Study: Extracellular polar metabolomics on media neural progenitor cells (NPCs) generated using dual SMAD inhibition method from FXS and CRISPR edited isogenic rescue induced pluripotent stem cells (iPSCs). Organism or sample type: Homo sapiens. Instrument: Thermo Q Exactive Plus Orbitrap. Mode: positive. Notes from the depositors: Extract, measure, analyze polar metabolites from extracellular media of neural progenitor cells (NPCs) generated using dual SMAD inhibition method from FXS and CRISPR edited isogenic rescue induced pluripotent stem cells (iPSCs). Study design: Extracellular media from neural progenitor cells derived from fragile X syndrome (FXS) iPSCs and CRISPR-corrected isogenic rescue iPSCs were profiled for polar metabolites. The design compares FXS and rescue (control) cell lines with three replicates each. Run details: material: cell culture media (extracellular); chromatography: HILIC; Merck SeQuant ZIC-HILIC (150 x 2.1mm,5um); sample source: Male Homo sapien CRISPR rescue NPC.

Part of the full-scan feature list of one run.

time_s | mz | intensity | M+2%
373 | 114.092 | 1.4e6 | -
374 | 113.108 | 3.6e6 | -
376 | 88.076 | 8.0e6 | -
376 | 131.118 | 3.8e6 | -
376 | 124.087 | 3.1e6 | -
376 | 147.113 | 2.6e6 | -
376 | 126.055 | 1.3e6 | -
376 | 162.112 | 7.1e5 | -
376 | 152.057 | 6.4e5 | -
377 | 72.081 | 6.3e6 | -
377 | 123.040 | 1.4e6 | -
380 | 88.076 | 7.6e6 | -
381 | 104.071 | 1.8e6 | -
383 | 72.081 | 3.4e7 | -
383 | 121.032 | 5.5e6 | 5
383 | 104.118 | 2.2e6 | -
387 | 72.081 | 3.9e7 | -
387 | 119.090 | 4.6e6 | -
387 | 129.102 | 2.5e6 | -
387 | 87.092 | 1.4e6 | -
387 | 141.102 | 1.3e6 | -
388 | 118.086 | 8.8e7 | -
388 | 127.087 | 1.7e6 | -
390 | 72.081 | 3.9e7 | -
390 | 113.108 | 4.9e6 | -
390 | 127.123 | 1.2e6 | -
391 | 104.118 | 2.4e6 | -
393 | 95.061 | 1.1e6 | -
394 | 105.102 | 7.5e6 | -
394 | 90.092 | 2.8e6 | -
394 | 123.040 | 1.4e6 | -
396 | 70.066 | 8.0e6 | -
396 | 138.102 | 4.2e6 | -
396 | 171.113 | 3.6e6 | -
396 | 104.107 | 3.5e6 | -
396 | 114.066 | 1.2e6 | -
397 | 113.108 | 6.4e6 | -
397 | 126.055 | 1.3e6 | -
400 | 90.092 | 4.5e6 | -
400 | 116.075 | 2.1e6 | -
400 | 117.068 | 1.2e6 | -
400 | 354.169 | 8.2e5 | -
403 | 116.071 | 3.3e8 | -
403 | 70.066 | 2.3e7 | -
403 | 117.074 | 1.9e7 | -
403 | 136.076 | 7.4e6 | -
404 | 72.081 | 2.9e6 | -
404 | 119.049 | 1.9e6 | -
404 | 157.097 | 8.9e5 | -
406 | 116.067 | 1.5e6 | -
407 | 234.077 | 3.2e6 | 7
407 | 119.049 | 2.3e6 | -
407 | 147.044 | 2.1e6 | -
407 | 198.089 | 1.3e6 | 7
407 | 118.065 | 6.4e5 | -
408 | 182.081 | 2.5e7 | 1
408 | 136.076 | 9.3e6 | -
408 | 165.054 | 8.2e6 | -
408 | 250.051 | 3.8e6 | 7
408 | 123.044 | 3.6e6 | -
408 | 156.042 | 1.9e6 | -
408 | 91.055 | 1.4e6 | -
411 | 104.118 | 2.8e6 | -
411 | 87.092 | 1.7e6 | -
413 | 118.123 | 6.0e5 | -
414 | 114.092 | 1.3e6 | -
418 | 122.081 | 2.2e7 | -
418 | 105.102 | 8.3e6 | -
418 | 113.108 | 3.7e6 | -
418 | 104.071 | 2.4e6 | -
418 | 224.128 | 2.1e6 | -
418 | 147.113 | 2.1e6 | -
418 | 125.071 | 1.8e6 | -
418 | 194.117 | 1.5e6 | -
418 | 126.103 | 1.5e6 | -
418 | 115.087 | 1.4e6 | -
418 | 126.055 | 1.2e6 | -
418 | 111.092 | 1.1e6 | -
418 | 154.134 | 6.6e5 | -
420 | 88.076 | 9.0e6 | -
420 | 140.118 | 2.3e6 | -
420 | 102.128 | 6.7e5 | -
420 | 250.093 | 6.3e5 | -
423 | 114.092 | 1.3e6 | -
423 | 162.104 | 8.9e5 | -
426 | 87.092 | 1.5e6 | -
426 | 163.109 | 8.1e5 | -
427 | 162.112 | 2.4e8 | 1
428 | 239.106 | 3.8e7 | 4
428 | 116.071 | 2.8e7 | -
428 | 178.122 | 9.5e6 | -
428 | 74.097 | 8.3e6 | -
428 | 124.087 | 3.8e6 | -
428 | 72.081 | 3.7e6 | -
428 | 146.117 | 3.3e6 | -
428 | 131.118 | 3.1e6 | -
428 | 261.088 | 2.7e6 | -
428 | 343.200 | 2.4e6 | -
428 | 277.062 | 1.8e6 | -
428 | 144.982 | 1.6e6 | -
428 | 102.092 | 1.1e6 | -
428 | 203.175 | 9.4e5 | -
428 | 146.980 | 8.2e5 | -
428 | 146.165 | 6.7e5 | -
428 | 97.076 | 6.4e5 | -
430 | 138.102 | 3.0e6 | -
430 | 139.123 | 8.2e5 | -
431 | 88.076 | 8.8e6 | -
431 | 123.040 | 1.8e6 | 16
436 | 166.053 | 9.2e5 | -
437 | 113.108 | 3.9e6 | -
438 | 131.118 | 1.6e6 | -
440 | 114.092 | 1.2e6 | -
440 | 126.055 | 1.2e6 | -
441 | 123.055 | 5.8e6 | -
443 | 255.101 | 2.2e6 | 3
443 | 125.071 | 1.5e6 | -
443 | 168.069 | 1.2e6 | -
443 | 276.195 | 7.1e5 | -
447 | 131.118 | 1.3e6 | -
450 | 267.137 | 3.9e6 | 5
451 | 213.098 | 2.4e6 | 6
454 | 713.066 | 7.8e5 | -
454 | 338.050 | 6.8e5 | -
454 | 711.069 | 6.3e5 | -
454 | 715.063 | 6.2e5 | -
459 | 212.095 | 3.2e7 | -
459 | 214.091 | 1.5e6 | -
461 | 194.102 | 3.1e6 | -
461 | 104.071 | 1.7e6 | -
461 | 72.081 | 1.7e6 | -
461 | 205.068 | 1.0e6 | -
464 | 106.086 | 2.8e6 | -
466 | 102.055 | 8.0e6 | -
466 | 104.118 | 3.8e6 | -
466 | 129.102 | 1.3e6 | -
466 | 217.061 | 1.2e6 | -
466 | 195.080 | 6.2e5 | -
467 | 93.045 | 1.3e6 | -
469 | 120.066 | 3.4e7 | -
469 | 74.061 | 8.0e6 | -
469 | 83.061 | 3.3e6 | -
469 | 195.113 | 1.8e6 | -
469 | 126.103 | 1.5e6 | -
469 | 231.134 | 1.2e6 | -
469 | 212.139 | 1.1e6 | -
469 | 230.150 | 1.1e6 | -
469 | 177.102 | 9.9e5 | -
470 | 88.076 | 1.1e7 | -
470 | 106.086 | 4.5e6 | -
470 | 111.075 | 3.4e6 | -
470 | 140.118 | 2.7e6 | -
470 | 213.123 | 1.3e6 | -
470 | 141.102 | 1.3e6 | -
470 | 152.118 | 9.7e5 | -
470 | 147.113 | 8.8e5 | -
470 | 202.107 | 6.3e5 | -
471 | 156.077 | 1.9e8 | -
471 | 110.071 | 6.0e7 | -
471 | 111.055 | 7.4e6 | -
471 | 95.061 | 3.0e6 | -
471 | 113.107 | 2.7e6 | -
471 | 112.087 | 1.7e6 | -
471 | 166.097 | 1.1e6 | -
471 | 212.103 | 6.1e5 | -
471 | 190.097 | 6.0e5 | -
473 | 104.118 | 4.5e6 | -
473 | 83.061 | 3.7e6 | -
473 | 178.058 | 2.9e6 | 8
473 | 157.074 | 2.3e6 | -
473 | 93.045 | 2.2e6 | -
474 | 105.102 | 1.1e7 | -
474 | 72.081 | 2.1e6 | -
474 | 111.092 | 8.8e5 | -
474 | 252.144 | 7.5e5 | -
474 | 144.113 | 7.5e5 | -
474 | 81.045 | 6.0e5 | -
476 | 220.108 | 2.0e6 | -
476 | 238.118 | 9.2e5 | -
476 | 101.108 | 6.0e5 | -
477 | 129.066 | 2.2e6 | -
477 | 127.087 | 1.8e6 | -
477 | 131.118 | 1.8e6 | -
477 | 124.087 | 1.7e6 | -
477 | 202.097 | 1.2e6 | -
477 | 140.069 | 1.1e6 | -
477 | 84.045 | 7.2e5 | -
478 | 132.077 | 2.5e7 | 1
478 | 309.129 | 2.6e6 | -
478 | 258.110 | 2.2e6 | -
480 | 90.055 | 7.2e6 | -
480 | 156.042 | 2.4e6 | -
480 | 281.029 | 8.6e5 | -
480 | 220.557 | 6.7e5 | -
481 | 104.118 | 4.5e6 | -
481 | 203.052 | 3.3e6 | -
481 | 87.092 | 2.6e6 | -
481 | 165.051 | 1.3e6 | 16
481 | 200.044 | 1.2e6 | -
481 | 261.088 | 1.1e6 | -
481 | 391.101 | 8.7e5 | -
481 | 290.075 | 7.4e5 | -
481 | 180.086 | 6.4e5 | -
483 | 234.077 | 1.1e7 | 4
483 | 250.051 | 4.8e6 | 7
483 | 104.107 | 2.8e6 | -
483 | 140.068 | 1.4e6 | -
484 | 85.048 | 1.1e6 | -
486 | 88.076 | 9.4e6 | -
486 | 104.118 | 4.9e6 | -
486 | 151.048 | 4.1e6 | -
486 | 101.071 | 3.8e6 | -
486 | 152.032 | 2.3e6 | -
486 | 162.076 | 1.8e6 | -
486 | 126.055 | 1.5e6 | -
487 | 169.058 | 1.9e7 | -
487 | 296.112 | 2.1e6 | -
488 | 74.097 | 4.7e6 | -
488 | 130.044 | 2.1e6 | -
488 | 153.066 | 1.4e6 | -
488 | 144.065 | 9.1e5 | -
490 | 131.118 | 1.1e7 | -
490 | 131.047 | 1.4e6 | -
490 | 130.058 | 6.5e5 | -
490 | 337.096 | 6.0e5 | -
491 | 130.054 | 2.9e6 | -
491 | 86.060 | 2.9e6 | -
491 | 291.118 | 5.9e5 | -
493 | 128.071 | 1.8e6 | 45
493 | 80.050 | 1.0e6 | -
493 | 126.022 | 6.0e5 | -
494 | 130.050 | 4.6e8 | 1
494 | 147.076 | 4.4e8 | 1
494 | 131.053 | 2.6e7 | 4
494 | 148.080 | 2.4e7 | 1
494 | 171.076 | 1.1e7 | -
494 | 101.071 | 1.0e7 | -
494 | 85.048 | 5.1e6 | -
494 | 110.071 | 4.7e6 | -
494 | 146.081 | 3.8e6 | -
494 | 148.073 | 3.3e6 | -
494 | 102.055 | 2.3e6 | -
494 | 315.114 | 1.9e6 | -
494 | 85.029 | 9.1e5 | -
494 | 173.092 | 6.9e5 | -
494 | 331.092 | 6.6e5 | -
494 | 112.039 | 6.1e5 | -
495 | 84.045 | 1.1e8 | -
495 | 86.060 | 3.6e6 | -
495 | 185.032 | 1.1e6 | -
495 | 194.129 | 9.9e5 | -
495 | 110.060 | 8.5e5 | -
495 | 103.087 | 7.7e5 | -
495 | 218.128 | 7.4e5 | -
495 | 180.113 | 6.4e5 | -
495 | 191.040 | 6.1e5 | -
497 | 129.066 | 6.0e6 | -
497 | 88.112 | 6.2e5 | -
498 | 104.118 | 3.3e6 | -
500 | 133.061 | 5.0e6 | -
501 | 280.186 | 7.1e5 | -
501 | 381.079 | 6.6e5 | -
501 | 87.056 | 6.4e5 | -
503 | 365.105 | 1.2e7 | 3
503 | 576.193 | 1.6e6 | -
503 | 211.107 | 7.4e5 | -
503 | 255.097 | 7.0e5 | -
507 | 125.071 | 1.4e6 | -
510 | 193.097 | 7.8e5 | -
511 | 86.097 | 2.3e6 | -
513 | 106.050 | 2.0e6 | -
514 | 113.108 | 2.9e6 | -
514 | 72.081 | 1.8e6 | -
515 | 178.123 | 5.5e6 | -
517 | 114.103 | 1.0e6 | -
518 | 88.076 | 1.2e7 | -
518 | 105.103 | 1.2e7 | -
518 | 122.081 | 6.5e6 | -
518 | 104.119 | 4.4e6 | -
518 | 106.050 | 4.0e6 | -
521 | 148.060 | 1.2e7 | -
521 | 102.055 | 9.6e5 | -
524 | 105.103 | 1.2e7 | -
525 | 118.086 | 1.9e7 | -
527 | 113.108 | 2.9e6 | -
527 | 138.103 | 2.9e6 | -
527 | 203.175 | 1.3e6 | -
527 | 126.103 | 1.0e6 | -
527 | 128.118 | 6.6e5 | -
527 | 154.134 | 6.0e5 | -
533 | 134.045 | 8.8e5 | -
534 | 74.097 | 5.8e6 | -
534 | 131.118 | 1.1e6 | -
534 | 184.073 | 6.2e5 | -
535 | 88.076 | 1.1e7 | -
535 | 126.055 | 1.1e6 | -
540 | 105.102 | 1.1e7 | -
546 | 88.076 | 1.2e7 | -
547 | 113.108 | 2.9e6 | -
548 | 139.018 | 7.3e5 | -
556 | 105.102 | 1.2e7 | -
559 | 125.071 | 1.3e6 | -
561 | 241.031 | 3.2e6 | 8
561 | 127.087 | 6.5e5 | -
563 | 111.092 | 9.8e5 | -
563 | 115.087 | 9.0e5 | -
563 | 126.103 | 8.4e5 | -
567 | 114.092 | 1.1e6 | -
572 | 88.076 | 1.3e7 | -
572 | 74.097 | 1.1e7 | -
572 | 131.118 | 1.5e6 | -
576 | 104.107 | 1.4e7 | -
576 | 105.103 | 1.3e7 | -
579 | 111.092 | 8.5e5 | -
580 | 88.076 | 1.3e7 | -
580 | 105.102 | 1.3e7 | -
580 | 74.097 | 1.0e7 | -
582 | 104.107 | 7.1e7 | -
582 | 72.081 | 1.6e6 | -
583 | 74.097 | 1.1e7 | -
583 | 113.108 | 2.7e6 | -
583 | 114.092 | 1.8e6 | -
584 | 131.118 | 3.1e6 | -
587 | 114.092 | 1.9e6 | -
589 | 72.081 | 1.4e6 | -
589 | 104.112 | 1.1e6 | -
593 | 131.118 | 2.0e6 | -
594 | 104.107 | 3.2e8 | -
594 | 105.110 | 1.7e7 | -
599 | 104.104 | 1.5e6 | -
599 | 139.018 | 7.5e5 | -
600 | 90.092 | 1.6e6 | -
600 | 72.081 | 1.2e6 | -
602 | 105.104 | 6.6e5 | -
606 | 88.076 | 1.1e7 | -
609 | 265.111 | 4.7e7 | 4
609 | 122.071 | 1.9e7 | -
609 | 144.048 | 7.6e6 | -
609 | 72.081 | 1.4e6 | -
609 | 81.045 | 8.4e5 | -
609 | 139.098 | 8.1e5 | -
610 | 140.082 | 1.5e6 | -
615 | 88.076 | 1.1e7 | -
615 | 113.108 | 2.8e6 | -
616 | 140.082 | 2.5e6 | -
616 | 72.081 | 1.3e6 | -
616 | 138.102 | 1.2e6 | -
620 | 105.102 | 1.1e7 | -
620 | 126.055 | 8.0e5 | -
623 | 104.107 | 1.3e7 | -
625 | 88.076 | 1.2e7 | -
627 | 168.069 | 7.1e5 | -
630 | 105.102 | 1.2e7 | -
632 | 138.102 | 1.3e6 | -
632 | 87.092 | 1.2e6 | -
633 | 88.076 | 1.2e7 | -
636 | 203.150 | 1.3e6 | -
638 | 131.118 | 1.0e6 | -
638 | 126.055 | 8.5e5 | -
638 | 106.106 | 6.3e5 | -
639 | 113.108 | 3.1e6 | -
639 | 104.118 | 2.0e6 | -
639 | 95.061 | 7.8e5 | -
639 | 100.112 | 6.4e5 | -
643 | 114.092 | 1.1e6 | -
645 | 118.086 | 1.4e7 | -
645 | 105.103 | 1.2e7 | -
645 | 140.118 | 1.3e6 | -
646 | 138.102 | 1.2e6 | -
648 | 113.108 | 3.1e6 | -
653 | 125.071 | 1.1e6 | -
656 | 74.097 | 6.4e6 | -
656 | 88.076 | 5.4e6 | -
659 | 122.081 | 6.0e6 | -
662 | 88.076 | 1.2e7 | -
663 | 74.097 | 6.5e6 | -
663 | 125.071 | 1.1e6 | -
663 | 138.102 | 1.1e6 | -
665 | 105.102 | 1.2e7 | -
665 | 126.055 | 8.6e5 | -
669 | 88.076 | 1.3e7 | -
671 | 74.097 | 6.1e6 | -
674 | 106.106 | 6.0e5 | -
675 | 74.097 | 6.2e6 | -
676 | 88.076 | 1.2e7 | -
678 | 72.081 | 1.4e6 | -
684 | 88.076 | 1.3e7 | -
684 | 105.102 | 1.3e7 | -
684 | 74.097 | 6.5e6 | -
684 | 104.119 | 2.2e6 | -
684 | 125.071 | 1.1e6 | -
685 | 72.081 | 1.4e6 | -
689 | 139.018 | 6.6e5 | -
692 | 105.102 | 1.2e7 | -
692 | 74.097 | 6.4e6 | -
694 | 88.076 | 1.3e7 | -
698 | 74.097 | 6.3e6 | -
703 | 131.118 | 1.1e6 | -
707 | 74.097 | 6.6e6 | -
713 | 125.071 | 9.9e5 | -
